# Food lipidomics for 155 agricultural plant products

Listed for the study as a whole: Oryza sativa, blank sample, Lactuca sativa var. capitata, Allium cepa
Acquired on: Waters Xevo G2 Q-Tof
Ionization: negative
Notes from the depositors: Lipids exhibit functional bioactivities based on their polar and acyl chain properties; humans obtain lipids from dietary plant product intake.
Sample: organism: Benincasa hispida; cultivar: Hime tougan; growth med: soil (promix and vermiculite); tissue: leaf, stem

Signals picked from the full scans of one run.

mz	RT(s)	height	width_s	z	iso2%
939.533	562	3.1e2	2	-	-
148.054	562	2.8e2	2	-	-
322.717	562	2.1e2	4	-	-
693.451	563	5.2e2	2	-	-
975.805	563	3.6e2	4	-	-
101.934	563	2.3e2	2	-	-
671.461	563	7.0e2	2	1	-
789.768	563	5.8e2	2	-	-
619.643	563	5.3e2	3	-	-
144.883	563	5.1e2	2	-	-
270.943	563	3.8e2	2	-	-
694.472	564	2.7e2	4	-	-
243.898	564	2.1e2	3	-	-
693.460	564	5.4e2	3	1	-
142.880	564	4.4e2	1	-	-
756.442	564	2.7e2	7	-	-
691.452	564	4.1e2	2	-	-
754.433	564	2.1e2	4	-	-
322.711	565	3.3e2	2	-	-
699.500	565	3.4e2	2	-	-
109.039	565	6.1e2	2	-	-
691.430	565	3.3e2	1	1	-
732.435	565	2.2e2	2	-	-
125.038	565	2.1e2	2	-	-
320.715	566	3.2e2	4	-	-
697.481	566	3.4e2	3	-	-
255.823	566	2.7e2	6	-	-
952.505	566	1.9e2	3	1	-
159.894	566	4.5e2	3	-	-
142.885	566	2.2e2	4	-	-
162.895	567	4.0e2	2	-	-
732.443	567	2.2e2	4	-	-
322.715	567	3.7e2	3	-	-
150.066	567	2.4e2	3	-	-
951.508	568	3.4e2	1	-	-
693.444	568	6.5e2	4	-	-
819.539	568	2.8e2	2	-	-
938.540	569	5.4e2	3	1	-
299.206	569	4.5e2	2	-	-
199.805	569	3.9e2	5	-	-
697.480	569	2.6e2	3	-	-
672.474	569	7.6e2	1	-	-
691.438	569	5.6e2	3	-	-
195.813	569	5.5e2	7	-	-
952.525	569	2.5e2	2	-	-
180.862	570	2.2e2	3	-	-
144.924	570	3.7e2	3	-	-
219.845	570	3.6e2	2	-	-
693.450	570	6.5e2	1	-	-
243.897	570	4.1e2	1	-	-
322.720	570	2.7e2	2	-	-
320.720	571	6.1e2	2	-	-
127.047	571	2.6e2	2	-	-
159.982	571	1.9e2	3	-	-
938.542	571	4.6e2	1	-	-
146.962	571	2.5e2	2	-	-
219.849	571	2.4e2	2	-	-
124.052	572	4.2e2	4	-	-
257.819	572	2.5e2	2	-	-
144.882	572	4.6e2	6	-	-
199.810	572	2.4e2	2	-	-
136.052	573	2.2e2	3	-	-
187.939	573	3.1e2	2	-	-
123.055	573	5.2e2	1	-	-
937.553	573	4.3e2	2	-	-
106.042	573	4.6e2	1	-	-
219.844	573	4.3e2	2	-	-
101.934	573	3.1e2	2	-	-
938.532	573	2.7e2	2	-	-
159.978	573	2.3e2	3	-	-
137.029	573	2.2e2	2	-	-
197.807	574	6.2e2	3	-	-
696.468	574	3.2e2	4	-	-
119.948	574	2.9e2	2	-	-
672.476	575	3.0e2	1	-	-
697.477	575	2.5e2	2	-	-
219.848	575	3.8e2	5	-	-
954.521	575	3.7e2	2	-	-
672.471	576	4.0e2	5	-	-
197.812	576	3.8e2	2	-	-
299.202	576	6.4e2	12	-	-
322.718	576	3.7e2	2	-	-
106.037	576	3.4e2	2	-	-
695.467	576	6.7e2	5	-	-
938.541	577	5.8e2	3	-	-
320.721	577	2.8e2	2	-	-
758.468	577	2.1e2	3	-	-
121.040	577	2.0e2	5	-	-
219.844	577	4.0e2	2	-	-
199.804	577	5.6e2	1	-	-
195.811	578	6.9e2	2	-	-
691.439	578	4.0e2	7	-	-
756.445	578	3.9e2	2	-	-
107.025	578	2.5e2	4	-	-
937.538	578	3.6e2	2	-	-
144.883	578	5.5e2	1	-	-
732.450	578	2.9e2	3	-	-
322.718	579	4.7e2	4	-	-
696.470	579	2.2e2	2	-	-
693.455	579	5.8e2	7	-	-
